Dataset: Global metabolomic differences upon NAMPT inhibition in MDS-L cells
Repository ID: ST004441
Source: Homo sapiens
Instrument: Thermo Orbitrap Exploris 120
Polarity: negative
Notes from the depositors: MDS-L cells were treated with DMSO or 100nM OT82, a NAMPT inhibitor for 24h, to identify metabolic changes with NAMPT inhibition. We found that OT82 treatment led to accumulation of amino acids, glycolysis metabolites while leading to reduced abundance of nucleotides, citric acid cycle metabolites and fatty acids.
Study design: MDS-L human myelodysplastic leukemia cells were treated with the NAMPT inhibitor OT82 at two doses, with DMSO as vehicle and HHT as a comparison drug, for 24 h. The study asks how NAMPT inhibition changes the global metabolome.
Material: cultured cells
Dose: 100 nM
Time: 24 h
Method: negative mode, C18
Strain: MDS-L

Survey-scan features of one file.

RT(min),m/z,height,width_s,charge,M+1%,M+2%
2.33,447.236,8.1e4,13,-,-,-
2.33,241.996,6.7e4,7,-,-,-
2.33,115.921,6.4e4,8,-,-,-
2.33,503.163,5.5e4,4,-,-,-
2.33,788.523,4.6e4,2,-,-,-
2.33,457.211,3.8e4,2,-,-,-
2.33,87.009,3.2e5,31,-,-,-
2.33,236.096,1.9e5,16,-,-,-
2.33,341.270,1.2e5,1,-,-,-
2.33,130.944,1.1e5,9,-,-,-
2.33,327.180,9.7e4,5,-,-,-
2.33,344.170,8.8e4,1,-,-,-
2.33,321.211,7.3e4,6,-,-,-
2.33,169.051,5.8e4,10,-,-,-
2.33,715.511,5.8e4,6,-,-,-
2.33,68.002,5.5e4,2,-,-,-
2.33,122.024,5.0e4,7,-,-,-
2.33,596.348,3.9e4,2,-,-,-
2.34,298.156,1.9e5,9,-,-,-
2.34,110.976,1.1e5,6,-,-,-
2.34,381.241,7.2e4,4,-,-,-
2.34,100.926,5.6e4,10,-,-,-
2.34,146.962,5.1e4,9,-,-,-
2.34,373.297,4.6e4,2,-,-,-
2.34,515.450,2.2e5,3,1,37,-
2.34,127.897,1.6e5,11,-,-,-
2.34,189.040,1.2e5,5,-,-,-
2.34,491.359,9.9e4,2,-,-,-
2.34,599.508,5.9e4,4,-,-,-
2.35,199.007,1.1e5,10,-,-,-
2.35,160.868,7.6e4,14,-,-,-
2.35,413.166,6.7e4,3,-,-,-
2.35,122.976,5.8e4,2,-,-,-
2.35,473.218,4.2e4,3,-,-,-
2.35,155.071,4.2e4,2,-,-,-
2.35,137.987,4.0e4,3,-,-,-
2.35,587.238,4.0e4,2,-,-,-
2.35,84.951,2.8e5,12,-,-,-
2.35,241.072,1.1e5,4,-,-,-
2.35,267.144,9.9e4,13,-,-,-
2.35,156.912,8.2e4,16,-,-,-
2.35,176.884,5.4e4,3,-,-,-
2.35,184.916,3.7e4,2,-,-,-
2.36,677.449,9.1e4,4,-,-,-
2.36,138.860,7.5e4,2,-,-,-
2.36,299.259,6.0e4,2,-,-,-
2.36,699.980,5.2e4,2,-,-,-
2.36,126.905,4.6e4,6,-,-,-
2.36,179.056,4.3e4,4,-,-,-
2.36,589.468,3.7e4,2,-,-,-
2.36,199.170,3.5e5,2,-,-,-
2.36,604.958,2.1e5,1,-,-,-
2.36,285.244,1.5e5,2,-,-,-
2.36,629.003,1.1e5,1,-,-,-
2.36,134.035,7.4e4,15,-,-,-
2.36,198.932,7.1e4,14,-,-,-
2.36,212.979,6.3e4,6,-,-,-
2.36,149.945,6.1e4,3,-,-,-
2.36,421.263,4.4e4,2,-,-,-
2.36,503.209,3.7e4,3,-,-,-
2.37,99.926,3.2e5,11,-,-,-
2.37,568.982,1.7e5,1,-,-,-
2.37,606.956,1.5e5,1,-,-,-
2.37,455.277,8.9e4,5,-,-,-
2.37,612.331,7.1e4,3,-,-,-
2.37,137.024,6.7e4,3,-,-,-
2.37,242.176,5.6e4,5,-,-,-
2.37,257.139,4.7e4,4,-,-,-
2.37,701.539,4.0e4,2,-,-,-
2.37,80.002,5.9e4,12,-,-,-
2.37,128.942,5.8e4,2,-,-,-
2.37,495.318,5.5e4,5,-,-,-
2.37,445.247,5.4e4,2,-,-,-
2.37,248.582,1.4e5,3,-,-,-
2.37,337.206,1.3e5,19,-,-,-
2.37,156.991,6.6e4,6,-,-,-
2.37,285.207,5.5e4,3,-,-,-
2.37,511.369,5.2e4,2,-,-,-
2.37,199.098,4.9e4,4,-,-,-
2.37,119.035,4.7e4,2,-,-,-
2.37,435.260,3.9e4,3,-,-,-
2.38,588.342,1.6e5,19,-,-,-
2.38,313.165,1.1e5,15,-,-,-
2.38,255.197,7.8e4,3,-,-,-
2.38,152.002,7.1e4,8,-,-,-
2.38,671.298,6.3e4,2,-,-,-
2.38,289.129,5.8e4,8,-,-,-
2.38,207.012,5.4e4,6,-,-,-
2.38,285.098,4.8e4,3,-,-,-
2.38,526.203,2.6e5,18,-,-,-
2.38,564.344,2.5e5,4,-,-,-
2.38,408.269,1.7e5,2,-,-,-
2.38,450.271,1.2e5,2,-,-,-
2.38,283.228,7.6e4,13,-,-,-
2.38,603.179,7.2e4,5,-,-,-
2.38,409.262,6.9e4,11,-,-,-
2.38,330.292,5.9e4,6,-,-,-
2.38,587.238,5.8e4,1,-,-,-
2.38,523.206,5.0e4,4,-,-,-
2.38,113.061,4.8e4,8,-,-,-
2.38,699.496,4.6e4,2,-,-,-
2.38,116.893,4.5e4,5,-,-,-
2.38,487.268,4.5e4,8,-,-,-
2.38,404.328,4.4e4,4,-,-,-
2.38,315.109,4.1e4,2,-,-,-
2.38,647.306,3.6e4,4,-,-,-
2.38,299.114,3.6e4,2,-,-,-
2.39,645.993,8.3e4,1,-,-,-
2.39,779.517,7.2e4,10,-,-,-
2.39,299.149,6.7e4,5,-,-,-
2.39,196.029,6.6e4,14,-,-,-
2.39,113.989,6.5e4,8,-,-,-
2.39,68.014,6.1e4,6,-,-,-
2.39,355.285,5.4e4,2,-,-,-
2.39,714.508,5.2e4,7,-,-,-
2.39,125.061,4.7e4,4,-,-,-
2.39,702.598,4.6e4,2,-,-,-
2.39,817.579,4.2e4,9,-,-,-
2.39,325.257,3.9e4,3,-,-,-
2.39,121.944,3.7e4,2,-,-,-
2.39,136.863,3.1e5,21,-,-,-
2.39,112.955,1.1e5,11,-,-,-
2.39,295.228,9.2e4,3,-,-,-
2.39,491.191,6.0e4,4,-,-,-
2.40,565.348,1.1e5,3,-,-,-
2.40,670.038,8.3e4,1,-,-,-
2.40,549.290,7.7e4,10,-,-,-
2.40,303.109,5.1e4,6,-,-,-
2.40,589.336,1.8e5,26,-,-,-
2.40,819.518,1.0e5,2,-,-,-
2.40,69.009,6.1e4,14,-,-,-
2.40,243.160,5.4e4,4,-,-,-
2.40,155.071,5.4e4,2,-,-,-
2.40,243.124,4.9e4,5,-,-,-
2.40,433.335,4.9e4,2,-,-,-
2.40,116.945,3.8e4,3,-,-,-
2.41,126.905,7.1e4,5,-,-,-
2.41,311.259,6.9e4,4,-,-,-
2.41,136.893,6.0e4,14,-,-,-
2.41,299.223,3.6e4,3,-,-,-
2.41,83.025,2.0e5,1,-,-,-
2.41,118.016,1.2e5,15,-,-,-
2.41,561.438,6.3e4,7,-,-,-
2.41,599.508,5.3e4,2,-,-,-
2.41,134.047,3.9e4,5,-,-,-
2.42,211.170,3.8e5,1,1,12,-
2.42,250.145,3.4e5,1,-,-,-
2.42,541.466,1.7e5,1,1,28,-
2.42,194.049,9.5e4,24,-,-,-
2.42,245.067,7.5e4,14,-,-,-
2.42,459.351,4.7e4,5,-,-,-
2.42,750.542,4.5e4,2,-,-,-
2.42,665.316,3.4e4,2,-,-,-
2.42,94.981,1.7e5,47,-,-,-
2.42,158.871,1.4e5,6,-,-,-
2.42,408.268,1.3e5,3,-,-,-
2.42,820.521,6.1e4,3,-,-,-
2.42,99.045,5.8e4,4,-,-,-
2.42,141.924,5.5e4,6,-,-,-
2.42,249.985,5.0e4,2,-,-,-
2.42,239.060,4.6e4,3,-,-,-
2.42,94.925,4.3e4,2,-,-,-
2.42,119.035,4.0e4,2,-,-,-
2.42,68.002,3.6e4,3,-,-,-
2.42,207.106,3.6e4,6,-,-,-
2.42,118.918,3.9e4,6,-,-,-
2.43,285.098,5.1e4,2,-,-,-
2.43,687.579,4.0e4,2,-,-,-
2.43,691.537,3.8e4,2,-,-,-
2.43,249.153,3.2e4,2,-,-,-
2.43,527.253,1.1e5,4,-,-,-
2.43,443.259,9.6e4,8,-,-,-
2.43,114.020,6.1e4,4,-,-,-
2.43,377.273,5.8e4,3,-,-,-
2.43,271.082,5.3e4,4,-,-,-
2.43,780.520,5.0e4,3,-,-,-
2.43,315.145,4.6e4,2,-,-,-
2.43,395.293,4.1e4,8,-,-,-
2.43,272.971,3.7e4,2,-,-,-
2.43,155.035,3.5e4,4,-,-,-
2.43,242.176,3.2e4,2,-,-,-
2.43,136.991,2.9e4,2,-,-,-
2.44,99.926,2.7e5,2,-,-,-
2.44,307.159,8.8e4,11,-,-,-
2.44,159.030,7.9e4,18,-,-,-
2.44,307.200,4.6e4,3,-,-,-
2.44,128.942,4.3e4,2,-,-,-
2.44,513.238,4.1e4,4,-,-,-
2.44,417.172,4.1e4,3,-,-,-
2.44,315.109,3.6e4,1,-,-,-
2.44,580.339,2.4e5,1,1,30,-
2.44,281.174,1.6e5,3,-,-,-
2.44,543.481,1.4e5,2,-,-,-
2.44,159.942,1.2e5,5,-,-,-
2.44,213.150,7.7e4,2,-,-,-
2.44,495.318,5.9e4,4,-,-,-
2.44,201.113,5.6e4,10,-,-,-
2.44,183.066,5.3e4,3,-,-,-
2.44,264.161,4.1e4,4,-,-,-
2.44,587.239,3.7e4,2,-,-,-
2.45,505.375,1.9e5,2,-,-,-
2.45,93.021,1.6e5,42,-,-,-
2.45,607.443,1.2e5,2,-,-,-
2.45,673.563,8.4e4,2,-,-,-
2.45,381.232,7.9e4,5,-,-,-
2.45,311.981,4.2e4,5,-,-,-
2.45,122.024,4.0e4,2,-,-,-
2.45,301.166,1.6e5,2,-,-,-
2.45,361.187,1.3e5,2,-,-,-
2.45,337.143,1.1e5,2,-,-,-
2.45,347.171,1.1e5,1,-,-,-
2.45,231.051,6.5e4,20,-,-,-
2.45,135.043,4.6e4,9,-,-,-
2.45,598.370,4.5e4,4,-,-,-
2.46,180.034,2.0e5,14,-,-,-
2.46,145.027,4.1e4,12,-,-,-
2.46,333.220,4.0e4,2,-,-,-
2.46,239.060,3.9e4,1,-,-,-
2.46,329.160,3.7e4,1,-,-,-
2.46,326.188,2.9e5,35,-,-,-
2.46,611.329,1.3e5,18,1,60,-
2.46,775.549,7.2e4,16,1,55,-
2.46,711.479,6.6e4,2,-,-,-
2.46,95.952,5.5e4,6,-,-,-
2.46,269.249,4.8e4,3,-,-,-
2.46,699.497,4.4e4,5,-,-,-
2.46,421.148,3.5e4,3,-,-,-
2.46,487.419,3.5e4,3,-,-,-
2.46,533.352,3.0e5,52,-,-,-
2.46,447.064,1.8e5,2,1,44,-
2.46,145.051,7.8e4,5,-,-,-
2.46,248.973,6.2e4,16,-,-,-
2.46,614.563,5.3e4,7,-,-,-
2.46,115.004,5.2e4,15,-,-,-
2.46,115.921,4.9e4,4,-,-,-
2.46,98.025,4.7e4,4,-,-,-
2.46,94.925,4.3e4,2,-,-,-
2.46,157.872,3.7e4,10,-,-,-
2.46,678.451,3.5e4,4,-,-,-
2.46,404.328,3.4e4,4,-,-,-
2.46,171.030,2.8e4,3,-,-,-
2.47,408.269,1.3e5,6,-,-,-
2.47,426.188,1.1e5,4,-,-,-
2.47,483.041,9.7e4,1,-,-,-
2.47,472.258,7.9e4,1,-,-,-
2.47,466.310,5.9e4,4,-,-,-
2.47,243.124,5.9e4,5,-,-,-
2.47,84.009,4.6e4,6,-,-,-
2.47,424.274,4.5e4,4,-,-,-
2.47,241.996,3.5e4,2,-,-,-
2.47,243.160,3.8e4,6,-,-,-
2.48,317.124,6.2e4,5,-,-,-
2.48,117.020,3.9e4,4,-,-,-
2.48,171.832,3.1e4,2,-,-,-
2.48,243.087,1.1e5,4,-,-,-
2.48,590.268,7.1e4,8,-,-,-
2.48,470.286,6.7e4,5,-,-,-
2.48,149.945,6.6e4,7,-,-,-
2.48,221.801,6.0e4,7,-,-,-
2.48,271.082,5.4e4,3,-,-,-
2.48,331.140,5.3e4,28,-,-,-
2.48,513.355,4.6e4,2,-,-,-
2.48,513.366,2.8e4,2,-,-,-
2.49,299.114,4.5e4,5,-,-,-
2.49,299.202,1.8e5,2,1,22,-
2.49,629.497,1.2e5,2,1,46,-
2.49,159.942,1.0e5,4,-,-,-
2.49,94.925,3.9e4,2,-,-,-
2.49,181.018,3.2e4,4,-,-,-
2.50,99.926,3.1e5,15,-,-,-
2.50,348.203,1.6e5,4,-,-,-
2.50,369.301,1.3e5,2,-,-,-
2.50,79.030,1.3e5,1,-,-,-
2.50,521.387,5.6e4,4,-,-,-
2.50,261.098,5.5e4,5,-,-,-
2.50,517.393,5.3e4,5,-,-,-
2.50,304.054,4.7e4,5,-,-,-
2.50,701.539,4.1e4,11,-,-,-
2.50,128.933,3.7e4,2,-,-,-
2.50,128.942,3.6e4,1,-,-,-
2.50,341.270,5.7e4,2,-,-,-
2.50,138.890,4.4e4,2,-,-,-
2.50,404.292,4.3e4,5,-,-,-
2.50,121.944,3.9e4,4,-,-,-
2.50,144.924,3.1e4,2,-,-,-
2.51,344.175,8.1e4,9,-,-,-
2.51,168.034,4.7e4,9,-,-,-
2.51,303.109,4.5e4,4,-,-,-
2.51,313.175,4.0e4,4,-,-,-
2.51,155.035,3.3e4,3,-,-,-
2.51,266.151,2.9e5,22,-,-,-
2.51,487.268,4.7e4,4,-,-,-
2.51,601.523,3.8e4,2,-,-,-
2.51,513.237,3.8e4,2,-,-,-
2.51,103.957,3.3e4,2,-,-,-
2.51,225.186,2.6e5,3,1,20,-
2.51,215.056,9.0e4,4,-,-,-
2.51,129.976,5.2e4,9,-,-,-
2.51,184.916,4.6e4,3,-,-,-
2.51,313.238,4.6e4,1,-,-,-
2.52,555.481,8.7e4,5,1,56,-
2.52,199.098,5.4e4,8,-,-,-
2.52,317.161,4.2e4,2,-,-,-
2.52,698.973,4.2e4,3,-,-,-
2.52,392.284,3.9e4,3,-,-,-
2.52,134.047,3.9e4,3,-,-,-
2.52,565.245,3.8e4,2,-,-,-
2.52,249.153,3.7e4,2,-,-,-
2.52,211.134,3.5e4,4,-,-,-
2.52,211.061,3.5e4,4,-,-,-
2.52,538.377,3.4e4,3,-,-,-
2.52,210.044,3.1e4,4,-,-,-
2.52,543.481,1.8e5,2,1,40,-
2.52,611.384,1.4e5,21,-,-,-
2.52,122.976,5.6e4,14,-,-,-
2.52,470.287,5.1e4,1,-,-,-
2.52,249.985,4.2e4,8,-,-,-
2.52,320.190,4.1e4,7,-,-,-
2.52,207.012,3.9e4,6,-,-,-
2.52,136.991,3.8e4,3,-,-,-
2.52,377.273,3.6e4,4,-,-,-
2.52,378.302,3.6e4,4,-,-,-
2.52,255.196,3.5e4,2,-,-,-
2.52,653.459,3.2e4,8,-,-,-
2.52,116.963,3.0e4,2,-,-,-
2.52,165.056,2.8e4,2,-,-,-
2.53,97.066,1.1e5,16,-,-,-
2.53,433.336,4.5e4,6,-,-,-
2.53,614.562,3.6e4,8,-,-,-
2.53,564.344,3.9e5,2,1,36,-
2.53,83.025,1.5e5,1,-,-,-
2.53,255.088,1.3e5,27,-,-,-
2.53,301.217,1.2e5,2,-,-,-
2.53,670.300,1.2e5,2,-,-,-
2.53,539.326,6.5e4,12,-,-,-
2.53,459.351,6.0e4,6,-,-,-
2.53,307.201,4.0e4,3,-,-,-
2.54,312.172,3.5e5,52,-,-,-
2.54,239.060,3.4e5,2,-,-,-
2.54,223.028,1.4e5,1,-,-,-
2.54,722.513,6.2e4,4,-,-,-
2.54,185.045,5.1e4,6,-,-,-
2.54,165.041,5.1e4,2,-,-,-
2.54,171.030,4.8e4,6,-,-,-
2.54,802.560,4.8e4,5,-,-,-
2.54,311.981,4.5e4,8,-,-,-
2.54,513.366,4.5e4,3,-,-,-
2.54,169.087,4.3e4,5,-,-,-
2.54,515.282,4.2e4,7,-,-,-
2.54,315.181,3.7e4,3,-,-,-
2.54,285.098,3.6e4,5,-,-,-
2.54,163.040,8.1e4,8,-,-,-
2.54,143.108,5.5e4,7,-,-,-
2.54,135.043,4.6e4,10,-,-,-
2.54,249.078,4.1e4,2,-,-,-
2.54,240.059,3.6e4,1,-,-,-
2.54,116.893,3.3e4,4,-,-,-
2.55,133.992,1.2e5,6,-,-,-
2.55,241.996,3.8e4,4,-,-,-
2.55,68.014,5.4e4,10,-,-,-
2.55,80.002,3.6e4,2,-,-,-
2.56,861.550,7.0e4,5,-,-,-
2.56,137.024,5.2e4,1,-,-,-
2.56,189.077,3.6e4,3,-,-,-
2.56,94.925,3.0e4,2,-,-,-
2.56,256.846,1.6e5,13,-,-,-
2.56,598.371,6.2e4,9,-,-,-
2.56,466.310,6.2e4,15,-,-,-
2.56,612.331,4.2e4,7,-,-,-
2.56,378.302,3.8e4,4,-,-,-
2.56,383.317,5.6e4,2,-,-,-
2.56,776.553,4.1e4,5,-,-,-
2.56,298.247,4.0e4,5,-,-,-
2.56,121.944,3.5e4,4,-,-,-
2.56,257.847,3.3e4,2,-,-,-
2.57,339.290,1.4e5,2,1,29,-
2.57,99.045,5.0e4,14,-,-,-
2.57,168.034,4.5e4,3,-,-,-
2.57,837.547,4.5e4,9,-,-,-
2.57,874.490,3.1e4,2,-,-,-
2.57,183.066,2.8e4,2,-,-,-
2.57,747.518,1.8e5,13,-,-,-
2.57,212.979,5.6e4,18,-,-,-
2.57,538.377,4.9e4,2,-,-,-
2.57,128.942,4.9e4,4,-,-,-
2.57,535.349,4.4e4,6,-,-,-
2.57,246.106,3.2e4,2,-,-,-
2.57,116.945,2.8e4,3,-,-,-
2.58,315.109,3.9e4,9,-,-,-
2.58,774.542,3.4e4,2,-,-,-
2.58,367.269,6.0e4,2,-,-,-
2.58,155.035,4.3e4,4,-,-,-
2.58,116.905,3.6e4,2,-,-,-
2.58,78.959,3.3e4,6,-,-,-
2.59,443.259,7.4e4,6,-,-,-
2.59,227.015,4.9e4,7,-,-,-
2.59,631.513,4.9e4,2,-,-,-
2.59,269.249,4.1e4,2,-,-,-
2.59,251.202,3.8e4,2,-,-,-
2.60,614.358,2.5e5,38,1,41,-
